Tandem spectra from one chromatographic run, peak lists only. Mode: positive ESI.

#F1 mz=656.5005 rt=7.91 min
m/z,norm. int.
639.505,1000
640.507,376
177.112,286
133.086,241
641.512,166
265.162,120
415.256,115
221.135,105
313.310,100
357.332,100
416.262,94
639.408,83
309.189,77
117.089,75

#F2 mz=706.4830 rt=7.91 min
m/z,norm. int.
365.133,1000
702.564,198
366.137,182
703.563,175
686.536,65
337.106,59
163.070,58
685.548,58
445.424,54
687.548,52
239.076,49
485.253,49
703.510,49
217.194,47

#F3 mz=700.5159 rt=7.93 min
m/z,norm. int.
337.102,1000
683.532,703
163.074,422
684.530,266
343.157,260
338.107,234
177.109,208
133.085,167
542.429,146
664.605,141
260.174,130
681.460,130
217.188,125
551.470,125

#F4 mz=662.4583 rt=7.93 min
m/z,norm. int.
658.538,1000
659.538,945
660.552,654
145.118,520
641.508,441
642.518,362
643.508,283
365.140,244
528.432,213
107.084,205
654.627,197
180.998,189
219.129,189
272.893,189

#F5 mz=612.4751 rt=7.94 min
m/z,norm. int.
595.476,1000
596.482,356
371.226,182
313.307,163
133.084,122
357.335,96
597.482,95
221.136,89
177.110,87
265.165,55
225.256,53
327.197,41
309.194,41
372.229,39

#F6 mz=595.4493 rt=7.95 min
m/z,norm. int.
177.111,1000
133.085,904
371.224,653
313.308,530
357.335,370
221.136,333
283.182,237
358.336,228
134.089,205
265.169,196
592.448,187
373.232,178
314.313,164
117.086,155

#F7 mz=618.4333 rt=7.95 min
m/z,norm. int.
615.514,1000
598.488,391
616.518,362
365.130,275
266.169,246
485.252,246
373.230,232
441.313,203
614.510,203
171.115,196
309.280,196
202.992,188
107.085,181
231.205,181

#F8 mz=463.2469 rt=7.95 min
m/z,norm. int.
383.311,1000
384.312,427
363.358,79
461.311,71
241.157,67
445.357,64
361.336,56
141.159,54
211.145,54
155.145,52
179.096,52
202.075,52
236.162,52
253.135,52

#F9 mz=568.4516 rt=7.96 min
m/z,norm. int.
551.450,1000
552.452,292
327.199,160
177.110,103
133.085,90
553.455,78
357.334,72
313.308,71
221.135,41
265.163,26
463.394,23
225.256,20
358.336,20

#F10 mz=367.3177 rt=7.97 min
m/z,norm. int.
365.134,1000
131.082,97
159.114,84
145.098,78
107.083,62
147.114,61
91.055,59
243.094,54
109.098,53
241.190,45
161.130,44
227.177,44
247.239,44
153.160,37

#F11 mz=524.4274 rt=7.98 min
m/z,norm. int.
507.424,1000
508.427,310
283.173,150
313.308,84
177.111,67
133.084,64
509.430,60
357.332,45
221.136,22
284.177,21
314.311,21
225.256,20

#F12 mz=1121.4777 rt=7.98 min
m/z,norm. int.
177.089,1000
745.339,884
1117.575,678
377.194,656
105.033,567
999.488,561
746.338,489
599.282,478
545.232,428
800.390,367
1000.494,367
1118.578,345
378.198,333
178.094,328

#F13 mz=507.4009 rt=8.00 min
m/z,norm. int.
283.174,1000
133.085,857
177.112,503
221.134,323
313.310,283
357.341,220
419.366,171
134.090,143
463.396,137
169.193,127
284.172,127
159.120,102
314.311,102
269.280,99

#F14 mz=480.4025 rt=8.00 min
m/z,norm. int.
463.398,1000
464.400,263
239.147,180
133.085,108
313.309,62
177.110,52
465.403,43
177.090,35
221.138,28
240.151,22
195.122,21
357.337,21
419.371,21

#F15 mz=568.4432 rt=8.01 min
m/z,norm. int.
551.450,1000
552.453,370
327.202,334
177.112,191
133.083,174
265.165,174
269.283,135
553.457,120
313.305,107
357.333,100
221.134,94
358.334,89
283.171,82
225.253,79

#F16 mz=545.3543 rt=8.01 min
m/z,norm. int.
280.265,1000
261.105,667
449.392,632
337.105,579
298.272,509
297.122,491
135.114,456
449.756,439
274.222,421
440.799,404
143.086,386
149.115,386
256.232,386
275.244,386

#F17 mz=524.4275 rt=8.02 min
m/z,norm. int.
507.424,1000
508.427,291
283.173,197
313.308,114
133.085,92
177.112,92
221.138,60
357.336,48
509.431,48
419.375,23

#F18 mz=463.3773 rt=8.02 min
m/z,norm. int.
133.084,1000
239.147,924
177.111,321
177.089,150
313.308,144
225.256,110
419.372,106
195.120,97
240.153,90
139.149,88
111.115,83
357.335,82
169.193,77
375.349,77

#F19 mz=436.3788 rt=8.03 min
m/z,norm. int.
419.371,1000
195.121,291
420.375,198
133.085,116
177.111,72
421.379,52
313.308,48
151.095,23
225.256,20

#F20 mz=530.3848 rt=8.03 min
m/z,norm. int.
329.211,1000
245.135,757
111.040,675
145.098,675
97.098,649
112.988,649
119.085,649
121.030,649
261.112,649
440.353,649
204.107,621
223.108,621
302.208,621
134.099,595

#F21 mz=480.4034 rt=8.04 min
m/z,norm. int.
463.397,1000
239.147,292
464.400,250
133.084,150
313.307,67
465.400,61
177.110,53
221.135,46
240.151,30
357.335,29
269.281,21

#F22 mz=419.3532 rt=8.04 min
m/z,norm. int.
195.121,1000
133.085,561
177.111,212
196.122,109
151.094,91
313.306,85
169.192,48
111.117,44
107.068,39
152.096,38
178.114,38
128.150,37
225.257,37
141.163,36

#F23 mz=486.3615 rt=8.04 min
m/z,norm. int.
405.355,1000
215.126,552
483.358,517
135.119,449
168.108,449
406.362,449
107.070,414
173.151,414
196.981,414
427.370,397
145.102,379
161.097,379
213.111,379
468.335,379

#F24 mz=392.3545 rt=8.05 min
m/z,norm. int.
151.095,1000
375.345,717
133.084,265
376.348,193
313.309,61
152.099,56
225.256,50
134.087,35
169.192,34
377.351,34
141.163,28
155.178,25
127.147,23
269.282,20

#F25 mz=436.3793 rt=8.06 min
m/z,norm. int.
419.372,1000
195.121,385
420.374,241
133.085,110
177.110,69
313.308,44
421.376,43
196.125,35
151.096,25
107.069,23

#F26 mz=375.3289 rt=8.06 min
m/z,norm. int.
151.095,1000
133.084,384
152.096,166
225.253,87
107.067,63
127.147,49
134.083,49
170.200,48
113.129,46
313.308,44
155.180,42
191.178,36
150.027,35
120.048,32

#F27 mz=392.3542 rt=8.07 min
m/z,norm. int.
151.095,1000
375.345,829
133.085,268
376.349,179
152.098,83
313.308,73
141.161,38
225.256,38
269.280,31
153.098,27
127.147,26
111.116,24
377.351,24
107.068,23

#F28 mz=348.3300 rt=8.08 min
m/z,norm. int.
107.069,1000
331.318,575
333.325,105
332.323,90
108.072,88
226.260,85
139.149,82
155.179,58
141.161,56
334.206,53
99.115,49
169.194,49
89.060,43
111.117,41

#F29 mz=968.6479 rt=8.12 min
m/z,norm. int.
964.732,1000
963.736,851
965.643,567
965.744,508
115.114,493
495.803,388
652.446,388
192.180,358
365.131,358
508.330,358
701.362,358
966.637,358
261.153,343
274.265,343

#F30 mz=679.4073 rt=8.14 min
m/z,norm. int.
365.134,1000
337.102,614
366.139,391
338.108,369
676.409,77
667.544,65
185.095,60
363.278,60
402.168,60
339.222,58
401.343,58
204.152,55
261.101,55
303.177,55

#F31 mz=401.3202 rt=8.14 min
m/z,norm. int.
291.265,1000
383.325,597
185.089,478
384.326,433
292.269,418
94.073,388
109.100,388
173.131,358
215.148,358
281.927,358
399.255,358
95.080,343
147.080,343
157.097,343

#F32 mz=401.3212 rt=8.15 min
m/z,norm. int.
291.265,1000
143.084,424
105.068,279
383.331,262
117.075,215
285.253,215
292.267,192
399.243,192
199.147,174
157.098,163
107.091,157
365.314,157
79.067,151
135.079,151

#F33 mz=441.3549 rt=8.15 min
m/z,norm. int.
123.117,1000
109.100,571
135.079,514
149.096,486
173.128,486
199.151,486
426.155,443
107.087,429
191.180,414
144.053,386
334.908,386
337.102,386
438.371,386
177.130,357

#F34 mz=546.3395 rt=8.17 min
m/z,norm. int.
449.382,1000
466.408,656
450.386,371
468.407,173
467.410,157
239.146,141
510.385,121
543.432,100
337.101,98
365.134,98
133.083,93
544.436,73
401.208,66
522.376,66

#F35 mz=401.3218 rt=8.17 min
m/z,norm. int.
399.369,1000
399.312,915
117.069,893
383.337,702
106.073,638
171.122,617
105.069,553
151.117,532
159.097,532
292.265,532
335.220,532
381.353,532
384.325,532
123.113,510

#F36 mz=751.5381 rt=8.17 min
m/z,norm. int.
117.089,1000
365.134,818
338.106,805
173.152,740
231.194,662
337.103,584
743.052,532
115.106,493
743.558,455
749.483,442
749.408,377
233.177,363
747.504,363
563.426,351

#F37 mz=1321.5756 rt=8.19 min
m/z,norm. int.
177.089,1000
1317.686,903
377.196,825
1318.692,570
1316.661,564
378.198,509
799.387,406
178.091,394
745.334,394
945.440,394
1199.579,394
105.033,382
577.297,376
1200.587,327

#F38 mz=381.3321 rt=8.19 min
m/z,norm. int.
131.084,1000
145.099,948
261.252,931
366.341,741
133.100,586
235.252,569
159.120,552
111.118,500
141.165,483
95.087,465
129.076,465
145.019,448
93.065,431
315.306,431

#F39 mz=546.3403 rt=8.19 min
m/z,norm. int.
449.382,1000
466.407,536
450.384,283
451.401,111
471.361,102
365.132,96
193.086,87
468.409,87
95.088,84
95.046,81
309.281,81
467.408,81
221.128,75
116.082,72

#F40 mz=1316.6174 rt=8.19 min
m/z,norm. int.
377.195,1000
177.090,987
383.208,375
255.158,318
378.197,287
105.031,245
183.099,190
178.091,186
799.385,143
577.298,141
201.111,132
401.217,130
578.297,123
945.440,117

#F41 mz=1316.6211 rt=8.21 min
m/z,norm. int.
177.090,1000
377.193,812
255.158,344
383.204,261
577.300,261
378.198,252
183.098,229
799.390,225
401.216,220
111.044,216
257.165,174
105.033,170
511.248,165
455.258,161

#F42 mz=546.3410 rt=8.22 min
m/z,norm. int.
449.384,1000
466.407,409
450.385,332
239.144,133
133.085,108
503.295,105
384.808,94
451.407,94
337.108,91
509.429,91
124.988,84
176.142,84
149.098,80
395.233,80

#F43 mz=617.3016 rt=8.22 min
m/z,norm. int.
497.380,1000
142.936,602
537.371,483
281.248,470
239.086,450
615.442,411
498.384,351
243.148,311
405.287,311
282.245,278
195.061,225
614.503,225
151.031,218
243.117,218

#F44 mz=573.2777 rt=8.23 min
m/z,norm. int.
493.411,1000
493.349,260
494.416,260
261.108,249
449.318,232
496.419,215
405.298,209
469.351,209
142.940,203
365.131,203
571.412,203
195.052,192
361.267,192
299.288,186

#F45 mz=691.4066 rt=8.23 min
m/z,norm. int.
471.359,1000
689.478,985
416.230,831
209.077,770
365.130,693
653.451,631
337.110,569
227.125,539
341.239,539
281.247,462
228.129,431
237.137,431
397.212,431
625.552,415

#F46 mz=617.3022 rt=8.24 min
m/z,norm. int.
497.380,1000
142.939,512
281.246,500
498.382,460
607.939,460
513.380,442
538.469,351
195.058,322
615.466,299
265.102,276
239.089,264
607.452,264
133.085,259
338.100,241

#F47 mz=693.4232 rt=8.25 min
m/z,norm. int.
691.443,1000
365.131,912
227.126,824
654.454,677
485.368,603
228.128,529
337.097,515
338.113,500
398.227,486
656.459,456
393.294,441
690.514,412
471.363,397
97.099,382

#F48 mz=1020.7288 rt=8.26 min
m/z,norm. int.
231.195,1000
173.151,978
1003.734,682
1018.698,682
524.267,636
155.083,546
395.367,546
515.373,523
530.435,523
618.954,523
308.961,500
479.389,500
533.361,500
743.519,500

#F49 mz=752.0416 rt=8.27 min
m/z,norm. int.
173.151,1000
337.100,566
365.134,426
117.089,418
261.107,333
513.345,333
231.192,310
749.415,294
743.051,287
115.109,271
743.556,271
424.334,263
289.224,248
366.139,233

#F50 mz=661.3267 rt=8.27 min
m/z,norm. int.
365.133,1000
541.404,683
659.430,360
217.144,288
199.093,259
581.402,259
237.076,252
366.134,252
542.405,252
321.238,230
497.388,223
310.248,201
527.377,194
659.478,187

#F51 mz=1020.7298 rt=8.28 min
m/z,norm. int.
231.193,1000
289.229,566
1004.752,513
221.094,474
1003.749,460
173.151,447
366.236,408
391.207,381
298.308,368
549.397,329
174.158,316
513.362,316
515.399,316
983.729,316

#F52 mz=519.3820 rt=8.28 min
m/z,norm. int.
510.893,1000
511.393,607
173.151,389
513.366,296
241.196,241
231.193,222
371.237,210
511.895,206
330.239,198
272.196,187
516.379,179
174.155,163
269.722,160
177.085,156

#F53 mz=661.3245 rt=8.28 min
m/z,norm. int.
541.409,1000
239.088,441
542.404,424
365.129,398
582.403,305
543.407,297
261.111,288
265.104,288
561.412,288
557.399,280
366.134,263
641.456,246
619.923,237
441.379,229

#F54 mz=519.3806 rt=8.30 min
m/z,norm. int.
510.892,1000
511.390,508
513.366,502
173.151,495
511.886,250
513.871,207
251.182,163
117.090,158
231.197,158
115.110,138
289.232,138
405.314,130
214.154,128
175.131,122

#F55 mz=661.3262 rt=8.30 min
m/z,norm. int.
541.403,1000
542.410,695
239.087,400
557.397,360
543.413,340
581.393,305
151.032,285
265.105,255
142.938,240
309.124,215
195.056,180
331.163,180
469.347,180
287.145,155

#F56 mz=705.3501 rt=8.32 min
m/z,norm. int.
365.133,1000
585.428,557
586.431,200
366.138,184
343.154,132
309.124,111
163.074,89
604.446,89
142.937,77
337.102,75
405.289,75
541.410,75
149.136,70
703.523,70

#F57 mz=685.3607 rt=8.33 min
m/z,norm. int.
604.446,1000
603.442,744
599.424,328
177.087,285
342.271,277
605.451,263
107.087,234
587.459,234
559.422,219
201.118,212
365.133,212
337.104,204
604.547,197
121.104,190

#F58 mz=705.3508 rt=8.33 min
m/z,norm. int.
365.135,1000
585.434,517
366.137,237
586.435,166
367.144,124
142.936,105
604.446,94
283.107,86
163.075,81
587.440,80
164.076,74
265.098,74
105.033,64
605.451,64

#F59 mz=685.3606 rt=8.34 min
m/z,norm. int.
603.445,1000
604.444,731
177.088,347
605.450,299
563.348,244
116.998,177
559.415,165
217.203,159
399.183,152
106.036,146
187.948,146
430.095,140
660.949,140
122.071,134

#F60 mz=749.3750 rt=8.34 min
m/z,norm. int.
173.150,1000
629.460,860
233.174,445
269.719,438
747.549,403
648.476,292
630.462,281
298.738,263
327.756,251
231.196,234
649.483,234
631.477,222
349.258,210
174.152,205

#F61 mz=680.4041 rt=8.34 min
m/z,norm. int.
365.134,1000
337.104,486
366.135,375
177.088,330
598.488,288
603.441,271
341.265,215
599.490,134
338.106,123
377.194,120
581.455,97
367.135,82
604.444,76
600.485,75

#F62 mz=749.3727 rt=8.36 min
m/z,norm. int.
629.459,1000
173.153,284
630.463,240
270.218,224
337.101,199
648.472,196
327.752,181
743.062,156
233.170,143
298.739,137
299.234,137
115.111,134
631.474,131
647.472,121

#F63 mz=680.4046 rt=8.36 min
m/z,norm. int.
365.135,1000
337.104,367
603.441,367
341.269,332
177.091,294
366.137,260
598.485,248
599.493,221
377.194,220
178.094,98
541.375,98
367.137,93
338.107,89
542.386,71

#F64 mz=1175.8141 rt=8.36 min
m/z,norm. int.
599.427,1000
600.430,486
397.378,264
398.385,161
399.388,114
595.479,91
594.468,87
216.922,59
205.125,55
576.631,53
668.284,53
167.079,51
315.304,51
601.436,51

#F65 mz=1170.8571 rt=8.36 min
m/z,norm. int.
397.381,1000
599.427,669
594.472,534
398.383,472
595.471,224
600.426,150
399.384,129
596.473,95
275.272,92
149.139,80
180.084,80
119.080,77
300.272,77
147.115,74

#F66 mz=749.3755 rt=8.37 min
m/z,norm. int.
629.457,1000
173.150,792
747.568,514
231.192,509
630.461,456
337.105,405
648.466,376
175.127,347
649.474,347
669.503,295
269.715,272
298.747,272
250.203,266
406.321,220

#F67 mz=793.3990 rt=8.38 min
m/z,norm. int.
673.487,1000
674.493,641
691.491,566
692.502,519
694.504,396
693.503,349
338.110,321
791.566,311
365.136,283
481.353,283
482.385,264
415.352,245
477.387,226
482.289,226

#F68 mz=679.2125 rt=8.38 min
m/z,norm. int.
365.134,1000
337.103,451
366.137,231
341.265,157
377.194,131
177.090,126
598.486,118
599.492,85
338.105,80
677.499,72
105.032,63
603.436,63
342.272,55
123.046,54

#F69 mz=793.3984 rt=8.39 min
m/z,norm. int.
673.485,1000
674.491,726
337.100,493
365.128,479
335.220,452
302.958,397
450.365,370
675.484,370
759.516,370
142.939,356
299.243,356
692.490,356
135.001,342
327.145,329

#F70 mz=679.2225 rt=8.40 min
m/z,norm. int.
365.135,1000
337.103,549
366.137,175
163.078,99
338.105,99
177.090,86
339.115,70
598.484,54
367.139,53
311.208,39
351.160,33
166.127,31
105.033,30
119.083,30

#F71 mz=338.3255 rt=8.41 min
m/z,norm. int.
321.315,1000
303.302,409
304.306,314
322.316,269
109.100,254
135.116,208
156.137,205
121.099,167
128.109,167
123.116,152
226.212,148
299.297,144
139.110,140
142.120,140

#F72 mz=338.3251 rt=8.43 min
m/z,norm. int.
303.302,1000
321.315,916
135.116,271
254.244,271
322.316,267
213.201,237
223.202,233
195.172,225
251.237,225
304.310,220
111.116,199
109.100,191
209.184,186
212.199,178

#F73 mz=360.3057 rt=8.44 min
m/z,norm. int.
163.074,1000
105.032,336
164.079,136
106.034,54
358.278,44
165.083,25
173.136,25
340.343,25
91.051,24
149.020,22
116.050,21
127.075,21
181.086,21
259.155,21

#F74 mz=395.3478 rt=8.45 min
m/z,norm. int.
393.295,1000
145.099,345
133.099,312
159.115,227
255.207,153
105.070,122
131.083,110
215.177,107
297.253,102
107.085,100
129.071,99
173.129,99
161.129,98
117.069,93

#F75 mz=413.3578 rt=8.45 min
m/z,norm. int.
395.365,1000
411.359,277
105.070,203
301.139,167
173.131,134
353.319,134
396.369,134
247.241,127
213.159,121
177.123,116
241.193,114
143.084,105
165.124,105
185.135,100

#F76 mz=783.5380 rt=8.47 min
m/z,norm. int.
393.295,1000
413.262,611
394.297,374
414.271,145
781.546,98
783.540,93
153.088,88
365.130,88
337.101,70
451.393,70
274.218,68
397.286,65
185.127,63
329.211,63

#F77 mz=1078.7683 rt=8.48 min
m/z,norm. int.
173.153,1000
231.192,892
117.092,846
115.108,600
337.100,538
1061.792,462
1062.776,446
475.314,431
658.472,400
1064.783,400
309.132,385
250.164,369
765.296,369
169.081,354

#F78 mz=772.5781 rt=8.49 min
m/z,norm. int.
755.588,1000
337.096,877
365.134,646
381.110,631
309.193,477
227.123,415
265.165,400
455.234,369
121.104,354
133.087,354
224.024,354
770.094,354
175.095,338
269.224,338

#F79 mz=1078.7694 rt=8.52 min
m/z,norm. int.
115.110,1000
173.151,939
231.192,879
1061.793,773
347.284,743
289.232,591
305.226,470
213.140,409
367.271,409
1063.792,409
357.196,394
181.102,379
232.198,364
741.677,364

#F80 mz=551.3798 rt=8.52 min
m/z,norm. int.
548.425,1000
548.925,867
540.412,517
539.913,511
540.912,419
173.152,388
542.387,373
549.425,299
542.887,260
543.394,231
231.195,184
117.089,142
269.715,140
115.110,117

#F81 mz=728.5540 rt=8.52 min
m/z,norm. int.
337.101,1000
711.555,475
365.141,295
712.569,259
338.104,237
366.133,237
726.479,230
385.370,223
435.065,194
341.352,187
459.284,187
117.086,180
483.364,180
255.233,173

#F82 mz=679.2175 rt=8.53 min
m/z,norm. int.
365.134,1000
337.102,635
366.137,209
338.108,97
676.595,46
261.112,45
211.070,41
111.081,38
189.051,36
163.079,34
177.169,34
284.264,32
159.114,31
283.259,31

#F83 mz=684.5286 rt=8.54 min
m/z,norm. int.
667.530,1000
668.533,669
367.143,590
365.132,427
177.110,371
261.110,309
133.085,275
669.541,253
341.336,214
415.247,202
153.100,174
265.165,174
190.099,152
327.214,152

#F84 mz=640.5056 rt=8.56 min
m/z,norm. int.
623.507,1000
624.509,699
365.132,256
371.224,220
133.084,162
625.512,162
385.365,133
341.343,129
177.111,113
253.283,107
337.106,107
111.115,104
326.264,104
372.233,97

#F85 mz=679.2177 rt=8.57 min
m/z,norm. int.
365.133,1000
337.102,618
366.134,322
338.107,206
677.447,81
339.114,51
676.511,50
163.076,45
676.462,45
639.449,41
643.397,39
245.030,35
250.903,35
335.180,35

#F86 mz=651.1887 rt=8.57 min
m/z,norm. int.
337.103,1000
338.107,210
261.108,204
365.152,67
337.155,60
613.440,54
311.271,50
109.100,48
137.092,44
325.284,44
363.223,44
389.286,44
648.518,44
112.087,42

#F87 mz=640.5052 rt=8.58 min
m/z,norm. int.
623.507,1000
624.508,737
365.133,341
371.220,259
327.201,209
265.165,186
141.114,155
325.200,150
338.103,146
586.391,132
173.148,127
175.127,127
337.107,123
625.511,123

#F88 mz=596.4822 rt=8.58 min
m/z,norm. int.
579.478,1000
580.486,241
177.109,169
133.083,167
581.484,137
341.333,132
327.201,130
594.422,86
291.734,72
385.363,72
342.342,70
491.428,63
253.287,60
123.035,58

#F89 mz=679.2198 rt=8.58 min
m/z,norm. int.
365.134,1000
337.103,663
366.134,239
338.107,199
677.461,69
367.135,57
435.376,38
635.501,38
214.148,36
480.342,36
310.213,32
336.098,32
353.215,32
404.331,32

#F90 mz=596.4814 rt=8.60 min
m/z,norm. int.
579.482,1000
580.482,264
327.197,238
133.086,147
177.113,131
581.493,128
221.138,81
341.339,78
386.369,74
328.206,68
265.164,59
187.148,52
311.264,45
309.190,41

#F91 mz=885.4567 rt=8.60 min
m/z,norm. int.
882.560,1000
365.142,915
490.831,559
341.264,542
563.349,474
317.168,458
365.874,458
183.106,424
497.367,424
600.281,424
371.286,390
425.092,390
577.300,390
883.633,390

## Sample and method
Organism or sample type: Homo sapiens
MS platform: maXis
Preparation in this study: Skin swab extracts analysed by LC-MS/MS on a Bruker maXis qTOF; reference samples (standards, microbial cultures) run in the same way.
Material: skin swab
Dataset: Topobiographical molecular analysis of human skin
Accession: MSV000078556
